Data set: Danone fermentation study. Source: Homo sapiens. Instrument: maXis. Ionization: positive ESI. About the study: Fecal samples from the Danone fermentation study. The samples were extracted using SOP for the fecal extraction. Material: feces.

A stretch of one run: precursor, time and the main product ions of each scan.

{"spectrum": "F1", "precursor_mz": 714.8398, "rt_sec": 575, "mz": [712.7938,711.8099,710.7805,697.8252,696.8295,429.4280,416.4638,415.4602,414.4580,401.3816,340.4030,339.3968,304.3077,278.2872,277.3152,265.2990,229.2445,215.2577,189.1974,157.1613,135.1693,87.0779], "abundance": [7,10,4,4,5,6,5,26,100,7,5,9,4,5,3,4,4,5,6,3,4,4]}

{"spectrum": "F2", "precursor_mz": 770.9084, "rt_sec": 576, "mz": [768.9047,767.8812,767.8305,766.8880,755.8980,753.8951,752.8945,591.7765,590.7792,573.7610,572.7567,486.4760,485.4732,233.2639,227.2157,224.2526,215.2299,203.2077,166.1916,166.1632,117.1334,87.0769], "abundance": [36,32,39,19,18,100,86,36,68,25,61,18,23,17,25,23,20,39,18,21,28,50]}

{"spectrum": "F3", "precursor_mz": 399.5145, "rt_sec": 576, "mz": [299.2766,259.3044,255.3073,215.2587,187.2214,177.1935,173.1997,163.2127,161.1972,157.1604,147.1736,135.1696,133.1545,131.1364,123.1277,119.1299,110.1106,109.1400,109.1064,105.1095,98.1056,97.1012], "abundance": [7,5,10,6,7,7,9,9,5,7,6,5,5,12,13,8,7,7,100,8,10,68]}

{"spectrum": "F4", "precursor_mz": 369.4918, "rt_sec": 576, "mz": [367.2762,243.2991,229.2791,217.2728,215.2617,203.2581,201.2419,189.2342,177.2263,175.2163,163.2115,162.1951,161.1936,159.1776,149.1888,148.1771,147.1728,135.1699,123.1668,121.1466,119.1325,109.1425], "abundance": [47,16,18,14,46,31,15,33,20,20,25,27,100,18,57,19,86,35,21,35,22,62]}

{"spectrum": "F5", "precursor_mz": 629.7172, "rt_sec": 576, "mz": [629.7128,627.7406,627.7045,626.7405,625.7332,621.6538,445.4371,409.4162,380.3931,371.3730,344.6996,318.2972,317.2936,247.9237,233.2637,186.1913,175.2009,157.1795,157.1619,117.1359,108.1292,87.0779], "abundance": [100,15,9,32,6,7,4,5,4,4,4,14,73,4,6,4,5,5,4,6,6,6]}

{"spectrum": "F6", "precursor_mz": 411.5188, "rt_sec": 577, "mz": [203.2168,189.2008,176.1803,175.1774,163.2146,163.1731,161.1553,159.1792,157.1591,149.1549,147.1683,137.1792,135.1661,122.1473,121.1463,121.1115,109.1419,97.1045,96.9719,95.1242,83.1176,81.1003], "abundance": [23,23,21,90,25,78,72,29,28,35,42,21,37,28,28,28,29,42,24,29,100,44]}

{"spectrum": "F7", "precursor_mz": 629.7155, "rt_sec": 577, "mz": [627.7396,627.6969,626.7372,625.7431,621.6595,467.9921,467.4877,447.4571,389.3951,380.3886,345.3348,344.7053,325.6788,317.2945,305.9951,267.2748,248.2558,247.9250,244.2595,228.9018,117.1341,81.0622], "abundance": [31,53,88,13,19,15,25,13,22,18,25,15,13,100,16,20,17,16,13,17,23,14]}

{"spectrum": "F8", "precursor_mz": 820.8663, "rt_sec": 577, "mz": [820.8688,818.9788,818.8926,818.3925,817.8965,817.3728,305.9908,291.3305,233.2570,217.2546,195.2267,175.1978,166.1923,157.1805,137.1588,117.1359,115.1194,101.1358,101.0987,99.1164,87.0750,81.0607], "abundance": [100,12,26,30,25,7,8,12,11,7,9,28,12,36,15,31,24,13,9,8,12,7]}

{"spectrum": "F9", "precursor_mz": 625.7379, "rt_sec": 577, "mz": [625.7415,623.6944,622.6659,621.6581,526.5667,505.5188,496.5164,447.4631,439.4617,409.4124,389.3948,345.3357,331.3324,317.2874,315.2758,273.2845,247.9225,233.2583,206.2172,186.1955,117.1342,81.0620], "abundance": [100,6,4,6,4,6,7,15,4,4,7,8,5,12,6,5,7,4,4,5,10,4]}

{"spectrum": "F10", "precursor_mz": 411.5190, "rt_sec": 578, "mz": [201.2435,189.2364,175.1800,173.1605,163.2116,163.1743,161.1594,157.1614,149.1550,142.1314,137.1787,135.1691,133.1476,131.1382,123.1616,123.1281,109.1441,109.1079,97.1024,95.1219,83.1172,81.1017], "abundance": [10,13,40,14,22,20,62,14,17,11,11,39,16,15,24,11,17,56,38,25,100,19]}

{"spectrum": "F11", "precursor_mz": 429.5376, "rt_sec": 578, "mz": [427.4652,289.3265,261.2845,247.2573,233.2430,219.2212,205.2023,201.2029,191.1791,177.1561,175.1797,166.1573,165.1546,164.1762,164.1468,163.1756,149.1526,137.1471,137.1150,135.1312,121.1106,81.1008], "abundance": [17,4,3,4,5,8,11,5,8,14,4,11,100,4,16,12,10,5,4,4,3,4]}

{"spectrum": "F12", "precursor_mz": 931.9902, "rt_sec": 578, "mz": [931.9992,930.0269,929.5187,928.9946,928.4996,921.5068,911.9718,908.4636,907.9650,853.9127,795.8459,737.7811,679.7120,622.6561,621.6628,563.5958,505.5293,447.4656,389.3976,175.2005,117.1352,87.0775], "abundance": [100,17,13,5,4,1,1,3,2,2,2,3,3,1,3,2,2,3,1,2,2,4]}

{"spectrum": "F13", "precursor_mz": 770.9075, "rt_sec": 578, "mz": [768.9007,767.8983,767.8233,754.8981,753.8970,752.8897,608.7921,591.7791,590.7778,574.7750,573.7651,572.7632,561.7508,560.7534,485.4701,215.2322,175.2000,117.1355,115.1171,101.1358,87.0781,81.0629], "abundance": [9,19,12,19,40,100,7,34,67,8,12,37,10,10,12,9,14,23,9,8,15,7]}

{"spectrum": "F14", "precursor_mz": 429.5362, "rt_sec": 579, "mz": [427.4635,303.3470,233.2430,219.2201,205.2002,191.1792,177.1579,173.1966,166.1582,165.1539,164.1454,163.1730,149.1521,137.1494], "abundance": [5,3,4,8,14,11,9,3,11,100,13,14,7,6]}

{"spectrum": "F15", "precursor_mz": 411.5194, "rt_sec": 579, "mz": [299.3414,271.3086,189.2016,187.2232,177.2285,176.1808,161.1616,149.1883,147.1708,147.1346,135.1588,131.1343,123.1636,121.1454,119.1309,109.1421,109.1065,97.1018,95.1232,83.1173,83.0806,81.1013], "abundance": [5,7,6,6,9,6,10,5,9,5,5,8,7,10,6,9,54,43,6,100,6,19]}

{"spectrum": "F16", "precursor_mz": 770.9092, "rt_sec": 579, "mz": [770.9117,768.8879,768.8459,767.8906,754.9049,753.8945,752.8929,592.7834,591.7800,590.7769,575.7764,574.7665,573.7670,572.7573,561.7581,560.7524,486.4762,200.1938,186.2000,135.1704,117.1351,87.0771], "abundance": [7,7,6,10,7,55,100,9,43,70,7,11,26,36,6,9,7,7,5,6,8,17]}

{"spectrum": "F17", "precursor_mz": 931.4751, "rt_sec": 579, "mz": [931.4757,929.5148,928.9928,928.4973,927.9675,909.4575,908.9661,908.4636,907.9623,853.9139,795.8564,737.7802,679.7226,621.6525,563.5941,505.5278,447.4683,389.3985,203.2042,117.1338,87.0771,81.0619], "abundance": [100,38,19,24,5,4,6,14,8,5,5,5,8,7,4,4,5,5,4,4,14,4]}

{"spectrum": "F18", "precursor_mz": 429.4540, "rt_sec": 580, "mz": [429.4541,427.3845,401.4187,247.2169,233.1989,219.1797,205.1607,191.1435,177.1233,166.1269,165.1226,164.1136,163.1431,149.1249,137.1210], "abundance": [100,3,2,2,2,3,5,5,4,5,50,5,6,4,2]}

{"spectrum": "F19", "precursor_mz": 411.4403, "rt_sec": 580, "mz": [411.4399,327.3289,271.2587,215.1852,177.1595,161.1307,149.1556,139.1660,137.1206,135.1462,123.1024,110.0904,109.0860,97.1187,97.0832,95.1097,93.0861,85.1197,84.1048,83.1015,83.0631,81.0861], "abundance": [100,1,1,1,1,1,1,1,1,1,2,1,8,2,11,1,1,1,3,19,1,2]}

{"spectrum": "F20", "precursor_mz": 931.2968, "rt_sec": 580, "mz": [931.2987,929.3317,928.8165,928.3185,927.8383,927.7812,921.3244,911.7987,909.2967,908.7919,908.2962,907.7880,853.7578,795.7007,738.6467,737.6416,679.5864,621.5411,505.4296,203.1685,117.1142,87.0608], "abundance": [100,29,24,28,3,7,2,3,3,4,9,11,2,3,2,5,5,5,5,3,4,13]}

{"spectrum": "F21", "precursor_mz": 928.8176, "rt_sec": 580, "mz": [928.8158,926.8431,926.3445,925.8468,911.8008,908.7934,908.2908,907.7899,853.7534,796.7112,795.6985,737.6382,679.5867,621.5427,563.4868,389.3233,233.2176,203.1637,175.1645,117.1130,99.1000,87.0603], "abundance": [100,18,16,18,16,27,31,48,18,11,14,16,18,15,16,15,15,11,18,20,12,61]}

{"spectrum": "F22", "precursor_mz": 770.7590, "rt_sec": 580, "mz": [770.7704,768.7394,767.7880,767.7392,754.7496,753.7435,752.7486,591.6652,590.6651,572.6499,486.3871,485.3799,280.3179,263.3091,262.3023,250.3038,233.2196,186.1554,185.1448,175.1674,149.1627,87.0608], "abundance": [5,10,13,23,13,24,44,19,36,17,6,14,10,19,100,7,6,6,5,5,7,14]}

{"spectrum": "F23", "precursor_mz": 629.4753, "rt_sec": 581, "mz": [629.4739,627.5037,627.4553,626.5075,447.2939,438.2921,371.2419,345.2007,319.1852,318.1760,317.1714,291.2166,267.1754,186.1247,175.1347,166.1280,117.0917,108.0873,87.0432,81.0318], "abundance": [100,10,9,18,4,3,4,12,4,14,94,3,4,3,7,4,6,4,3,3]}

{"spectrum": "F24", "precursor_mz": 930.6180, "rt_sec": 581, "mz": [930.6198,928.6423,928.1393,927.6558,927.5982,926.6779,911.6262,908.6241,908.1213,907.6142,853.5929,795.5392,737.5037,621.4235,563.3583,505.3364,291.2183,244.1632,200.1224,175.1365,117.0904,87.0444], "abundance": [100,23,21,3,3,3,2,4,6,7,2,5,2,2,2,3,2,2,2,2,4,7]}

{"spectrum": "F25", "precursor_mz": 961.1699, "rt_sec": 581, "mz": [961.1694,959.6587,959.1949,958.6894,958.1918,957.6708,957.1830,956.7220,905.6224,853.6012,796.5426,795.5422,737.5084,679.4531,621.4111,619.4040,563.3759,360.2488,302.2102,233.1736,175.1333,117.0898], "abundance": [100,25,13,22,21,5,2,2,2,1,2,2,3,2,2,1,2,1,2,2,3,3]}

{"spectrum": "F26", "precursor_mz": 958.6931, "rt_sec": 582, "mz": [958.6900,957.1664,956.9725,956.7217,956.2164,955.7097,911.6448,905.2813,853.5876,795.5443,738.4930,737.4971,680.4715,679.4520,621.4272,564.3851,563.3689,505.3328,447.2915,117.0902,99.0791,87.0449], "abundance": [100,17,6,13,11,11,8,7,13,11,9,15,10,19,16,7,11,10,17,24,9,9]}

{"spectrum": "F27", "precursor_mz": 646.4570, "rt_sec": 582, "mz": [644.4702,643.4802,621.4261,608.4146,563.3859,525.3571,505.3479,487.3255,467.3061,447.3002,389.2495,343.2258,337.1047,325.2262,306.2012,302.2106,267.1829,247.8305,175.1331,117.0905,115.0747,99.0798], "abundance": [22,22,22,16,15,13,12,12,15,14,13,14,100,19,12,15,21,40,22,29,13,30]}

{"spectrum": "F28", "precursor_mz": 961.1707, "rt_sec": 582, "mz": [961.1695,959.6668,959.1965,958.6924,958.1873,957.6712,957.1740,950.1604,911.6315,854.6018,795.5486,737.5033,679.4588,621.4169,563.3715,505.3320,447.2987,389.2493,233.1769,175.1311,117.0905,115.0789], "abundance": [100,21,9,19,20,3,2,1,1,1,2,2,2,2,2,2,2,2,2,2,2,2]}

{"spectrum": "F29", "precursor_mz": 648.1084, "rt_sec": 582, "mz": [648.1083,646.4611,645.7888,645.5150,621.4239,609.4286,608.4213,563.3748,505.3372,467.3082,447.2957,389.2634,338.1075,337.1036,325.2226,305.8723,273.1849,267.1787,244.1685,186.1255,157.1102,117.0913], "abundance": [100,4,3,4,6,3,3,5,5,4,5,4,5,28,4,5,3,5,4,4,5,5]}

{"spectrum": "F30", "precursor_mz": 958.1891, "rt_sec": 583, "mz": [958.1872,956.2019,955.7036,911.6279,853.5961,796.5432,795.5457,737.5059,680.4630,679.4578,621.4229,563.3824,505.3327,503.3158,447.2950,389.2583,387.2403,331.2060,233.1729,175.1329,157.1206,99.0810], "abundance": [100,10,11,11,11,13,22,28,11,24,25,12,18,9,26,13,9,9,12,15,16,8]}

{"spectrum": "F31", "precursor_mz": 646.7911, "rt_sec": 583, "mz": [641.1277,621.4193,608.4188,505.3391,496.3377,447.2955,438.2874,389.2477,364.2451,359.2220,337.1055,331.2324,313.2012,305.8682,267.1766,247.8272,244.1619,233.1723,215.1462,175.1355,117.0929,81.0320], "abundance": [18,23,14,15,12,23,12,11,13,12,100,14,13,12,15,17,21,17,13,15,33,22]}

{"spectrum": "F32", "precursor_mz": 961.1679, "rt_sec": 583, "mz": [961.1677,959.6620,959.1922,958.6910,958.1854,957.6841,957.1823,911.6273,853.5860,796.5500,795.5401,738.4976,737.4999,679.4589,622.4286,621.4187,563.3769,505.3353,447.2957,389.2471,117.0899,87.0440], "abundance": [100,17,10,18,17,2,2,2,1,1,2,1,2,2,1,2,2,1,2,1,1,1]}

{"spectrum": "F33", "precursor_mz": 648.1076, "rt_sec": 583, "mz": [648.1072,646.4821,646.4338,621.4235,563.3792,506.3328,505.3367,467.3107,447.2890,389.2488,338.1050,337.1046,325.2201,287.1873,267.1769,247.8318,244.1657,233.1723,186.1236,175.1316,117.0914,81.0302], "abundance": [100,2,4,3,3,3,5,3,4,3,4,30,4,2,2,4,3,4,4,5,6,3]}

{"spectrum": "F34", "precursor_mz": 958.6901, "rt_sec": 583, "mz": [958.6906,956.7080,956.2234,955.7020,911.6287,854.5824,853.5845,796.5396,795.5432,738.5139,737.5016,680.4655,679.4589,622.4188,621.4167,619.4001,563.3734,505.3352,447.2916,233.1757,175.1303,117.0899], "abundance": [100,11,14,13,10,6,14,11,24,8,19,7,17,10,16,7,20,9,11,8,9,6]}

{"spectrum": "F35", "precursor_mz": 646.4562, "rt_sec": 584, "mz": [643.4867,621.4235,563.3767,505.3367,447.2947,389.2473,380.2461,363.9159,361.2335,344.9061,337.1042,331.2206,273.1858,267.1778,247.8332,244.1633,233.1770,186.1260,117.0919,101.0712,99.0811,81.0320], "abundance": [30,40,63,49,60,65,32,33,35,36,100,36,49,72,41,32,37,40,72,53,46,34]}

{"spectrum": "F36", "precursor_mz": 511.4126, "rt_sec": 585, "mz": [511.4120,509.5817,509.5030,509.3338,509.2499,508.5894,500.8014,469.3157,404.3099,394.1163,282.2794,282.2389,254.2496,228.1478,227.1384,145.0928,144.9396,142.9395,130.0628,121.0940,119.0883,107.0851], "abundance": [100,15,15,5,4,17,3,4,3,3,10,3,7,4,15,2,4,23,3,2,2,3]}

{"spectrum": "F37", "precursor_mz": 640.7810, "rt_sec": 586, "mz": [638.4278,563.3864,505.3330,496.3303,467.3141,447.2919,438.7852,438.2847,409.2686,389.2528,380.2452,359.2217,273.1877,267.1771,247.8310,244.1693,233.1747,215.1464,186.1243,175.1339,117.0917,99.0812], "abundance": [67,51,61,90,59,88,50,66,100,96,100,58,50,74,81,42,88,60,100,72,89,52]}

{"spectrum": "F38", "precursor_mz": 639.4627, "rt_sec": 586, "mz": [637.4379,636.9402,621.4196,563.3752,505.3350,467.3062,447.2905,438.2928,409.2698,389.2525,380.2465,359.2197,302.2057,286.8597,273.1872,267.1753,247.8270,244.1640,233.1739,228.8164,117.0904,99.0834], "abundance": [40,43,56,63,71,44,100,70,58,88,61,49,38,42,53,50,56,44,39,41,83,65]}

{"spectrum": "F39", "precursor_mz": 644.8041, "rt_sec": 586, "mz": [621.4178,563.3738,505.3367,467.8096,467.3099,447.2913,438.2914,409.7721,409.2679,389.2503,380.2471,359.2192,302.2069,267.1770,247.8304,244.1649,215.1424,186.1233,175.1331,117.0907,99.0811,81.0308], "abundance": [64,63,50,48,57,69,64,68,47,83,50,81,46,100,48,52,54,46,64,70,45,57]}

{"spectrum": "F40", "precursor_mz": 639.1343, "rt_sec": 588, "mz": [637.1851,621.4128,563.3770,505.3344,496.3334,467.8172,467.3056,447.2908,438.2898,409.7706,409.2698,389.2537,380.2447,357.2777,273.1891,267.1786,247.8324,233.1754,215.1468,175.1343,157.1201,117.0916], "abundance": [44,54,71,60,62,64,53,76,86,65,59,95,65,68,51,45,70,64,67,92,53,100]}

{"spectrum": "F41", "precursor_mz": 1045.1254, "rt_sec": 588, "mz": [1045.1196,1041.1213,1040.6909,962.6698,962.1735,961.6643,961.1684,960.6649,960.1543,959.6608], "abundance": [4,3,7,15,27,61,100,97,7,10]}

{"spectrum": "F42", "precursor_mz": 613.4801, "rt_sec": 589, "mz": [613.4794,611.8874,611.4677,611.3914,610.4895,610.4368,533.9337,453.0327,366.1397,358.2763,357.2800,334.2082,333.2037,333.1560,331.1870,329.2098,327.3075,302.1857,301.1788,280.2018,261.1483,147.1110], "abundance": [91,21,27,52,39,9,8,8,8,11,12,11,100,8,12,15,9,16,78,11,9,9]}

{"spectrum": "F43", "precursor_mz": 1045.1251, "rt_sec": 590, "mz": [962.6713,962.1758,961.6729,961.1705,960.6695,960.1433,959.6416], "abundance": [9,28,57,100,99,11,10]}

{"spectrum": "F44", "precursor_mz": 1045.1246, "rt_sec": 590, "mz": [962.6724,962.1703,961.6661,961.1661,960.6662,960.1417,959.6379], "abundance": [10,26,57,98,100,15,11]}

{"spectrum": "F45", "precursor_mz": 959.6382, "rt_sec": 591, "mz": [959.6410,957.6662,957.1575,937.6357,937.1387,936.6323,912.6290,911.6313,853.5898,795.5373,738.5033,737.5032,679.4629,621.4136,563.3810,505.3321,447.2991,389.2516,157.1204,117.0914,115.0732,87.0435], "abundance": [100,16,14,4,5,8,5,9,7,10,4,10,5,7,9,5,6,6,3,4,3,6]}

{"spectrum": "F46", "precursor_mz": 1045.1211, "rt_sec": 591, "mz": [962.6746,962.1732,961.6714,961.1679,960.6667,960.1508,959.6353], "abundance": [7,20,51,100,93,16,12]}

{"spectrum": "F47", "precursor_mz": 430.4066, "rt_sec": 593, "mz": [430.4051,428.3885,428.3070,428.2158,427.2988,398.3879,397.3769,271.2537,258.2010,243.2074,226.2611,201.1744,197.0824,187.1485,165.1648,165.0958,163.1431,149.1344,123.1136,121.1047,119.0849,107.0835], "abundance": [100,1,6,2,2,2,5,2,2,2,2,2,2,2,2,2,2,4,2,2,2,1]}

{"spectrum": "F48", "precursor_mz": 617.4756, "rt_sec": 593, "mz": [617.4745,615.4607,573.3523,335.2078,334.2102,333.2046,305.1725,276.1335,275.1296,87.0424], "abundance": [55,9,3,3,13,100,8,3,4,4]}

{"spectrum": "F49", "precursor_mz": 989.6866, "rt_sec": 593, "mz": [989.6866,988.1478,987.6976,987.2120,986.7036,986.2228,977.9902,966.1548,912.5999,911.6176,903.0983,853.5980,795.5410,679.4553,678.4526,677.5315,563.3792,505.3300,337.1107,101.0721,99.0828,87.0472], "abundance": [100,2,12,15,11,6,2,3,3,3,3,3,2,3,2,2,3,3,3,2,4,3]}

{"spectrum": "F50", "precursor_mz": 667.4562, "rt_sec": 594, "mz": [667.4552,665.5704,665.4655,665.1297,664.4616,505.3413,499.3724,467.3264,380.2459,365.1353,364.2499,345.2023,325.2227,247.8271,244.1684,233.1752,227.1464,186.1241,175.1310,157.1218,117.0896,87.0434], "abundance": [100,11,7,9,4,4,4,5,5,6,4,4,6,4,4,13,4,5,5,4,7,6]}

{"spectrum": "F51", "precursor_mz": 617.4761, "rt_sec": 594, "mz": [617.4777,615.5894,615.5335,615.4929,614.5158,614.4577,614.4151,614.3606,573.3690,334.2058,333.2053,305.1741,303.1958,294.2791,275.1607,87.0433], "abundance": [100,6,10,10,4,7,7,3,9,14,100,7,6,3,8,11]}

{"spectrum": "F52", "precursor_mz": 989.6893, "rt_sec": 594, "mz": [989.6886,988.1716,987.7152,987.2095,986.7112,986.1944,985.7280,961.6781,902.0782,853.5901,795.5380,737.5051,679.4579,661.4540,619.4135,563.3856,505.3343,487.3273,447.2975,445.2902,313.2004,117.0896], "abundance": [100,2,13,18,4,5,3,2,2,3,3,2,3,2,3,3,2,3,2,2,2,2]}

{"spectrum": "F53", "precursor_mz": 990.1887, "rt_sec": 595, "mz": [990.1893,988.6783,988.2088,987.9820,987.7095,987.2230,986.7213,986.2061,911.6154,909.6348,796.5562,795.5500,738.5144,737.5109,680.4656,679.4604,621.4240,505.3382,337.1084,117.0917,115.0742,99.0807], "abundance": [100,34,8,2,13,14,3,3,2,2,2,3,2,4,2,3,2,2,2,2,2,4]}

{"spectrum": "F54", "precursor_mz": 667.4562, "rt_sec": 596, "mz": [667.4565,665.8071,665.5641,665.5104,664.4624,621.4208,563.3822,511.4136,447.2917,389.2530,325.2177,302.2091,267.1770,247.8297,244.1689,233.1724,215.1430,186.1246,175.1338,117.0921,99.0805,81.0322], "abundance": [100,6,8,4,3,3,3,3,4,3,3,3,3,6,3,4,3,4,4,7,5,2]}

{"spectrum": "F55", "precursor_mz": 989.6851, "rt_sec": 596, "mz": [989.6844,987.7075,987.2109,986.6974,986.1930,985.7211,911.6283,854.5817,853.5768,796.5488,795.5499,737.5029,679.4576,677.4488,622.4163,621.4091,563.3730,505.3374,445.2759,313.1971,117.0900,99.0777], "abundance": [100,14,14,2,5,1,3,2,1,2,3,2,3,1,1,2,2,1,1,2,1,2]}

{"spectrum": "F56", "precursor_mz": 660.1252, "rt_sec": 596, "mz": [658.5481,658.5145,658.1145,657.7742,657.5000,657.4404,657.3591,563.3789,503.3255,447.2942,438.7899,389.2510,387.2329,373.2372,345.2028,313.1975,247.8262,157.0963,117.0917,115.0747,87.0439,81.0315], "abundance": [35,33,94,100,67,92,26,42,27,35,23,60,25,28,30,30,35,29,66,52,25,38]}

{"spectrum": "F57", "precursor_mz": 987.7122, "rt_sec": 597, "mz": [987.7152,986.1903,984.7213,969.6635,966.6612,911.6240,854.5811,853.5848,796.5742,795.5424,737.4978,680.4586,679.4650,622.4110,621.4209,563.3793,505.3290,447.2877,389.2561,331.2122,117.0907,99.0795], "abundance": [100,20,16,10,7,17,11,16,9,18,15,7,14,9,21,14,12,11,14,9,10,13]}

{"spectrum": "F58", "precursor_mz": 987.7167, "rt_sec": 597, "mz": [987.7147,986.1859,985.2411,984.7330,969.6540,966.1523,911.6325,854.5872,853.5823,795.5479,737.5094,680.4700,679.4621,621.4189,563.3771,505.3349,447.2919,390.2539,389.2431,175.1310,101.0944,87.0457], "abundance": [100,17,11,11,12,8,14,8,15,19,25,12,29,23,13,14,9,9,8,24,8,12]}

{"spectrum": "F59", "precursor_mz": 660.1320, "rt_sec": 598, "mz": [658.5140,658.4464,658.1142,657.7755,657.5385,657.4442,621.4288,505.3374,467.3101,447.2943,438.2922,409.2664,351.2257,331.2286,273.1867,267.1783,247.8330,233.1781,215.1478,186.1273,117.0906,81.0300], "abundance": [30,37,52,92,27,100,40,47,32,25,41,52,28,25,29,57,71,28,59,31,51,36]}

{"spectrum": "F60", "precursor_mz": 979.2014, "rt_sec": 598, "mz": [976.1736,975.6685,975.1671,974.6709,853.5754,795.5538,737.5026,621.4232,563.3816,505.3350,447.2967,331.2333,302.2137,273.1857,244.1716,233.1766,215.1455,175.1334,159.1372,117.0923,99.0796,87.0459], "abundance": [46,84,100,59,17,18,22,23,27,21,16,18,16,20,14,21,16,24,15,35,14,24]}

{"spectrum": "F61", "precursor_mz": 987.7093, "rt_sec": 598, "mz": [987.7097,986.1903,985.7319,985.2325,984.7308,969.6565,966.1693,853.5833,795.5364,737.5044,679.4570,622.4244,621.4185,563.3750,505.3333,447.2973,233.1770,175.1304,157.1245,117.0903,87.0452,81.0309], "abundance": [100,29,9,9,11,10,11,15,17,19,32,10,18,20,13,11,9,12,9,12,14,9]}

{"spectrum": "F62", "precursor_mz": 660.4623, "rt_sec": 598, "mz": [658.4376,658.1108,657.7737,657.4401,621.4149,563.3780,505.3333,496.3336,447.2922,438.2907,409.2665,389.2502,313.1978,273.1859,247.8300,215.1464,186.1239,175.1312,157.1219,117.0913,99.0796,81.0299], "abundance": [33,68,97,100,53,51,48,32,92,72,36,37,35,53,42,32,70,67,38,54,67,55]}

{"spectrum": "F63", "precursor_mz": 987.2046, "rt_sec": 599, "mz": [987.2023,985.2228,969.6660,966.1587,911.6324,854.5901,853.5765,796.5443,795.5436,737.4994,680.4621,679.4531,621.4130,564.3769,563.3693,505.3281,447.2901,389.2523,233.1731,175.1327,117.0894,87.0441], "abundance": [100,13,10,9,13,11,19,8,20,22,9,21,17,8,16,14,14,11,8,9,9,18]}
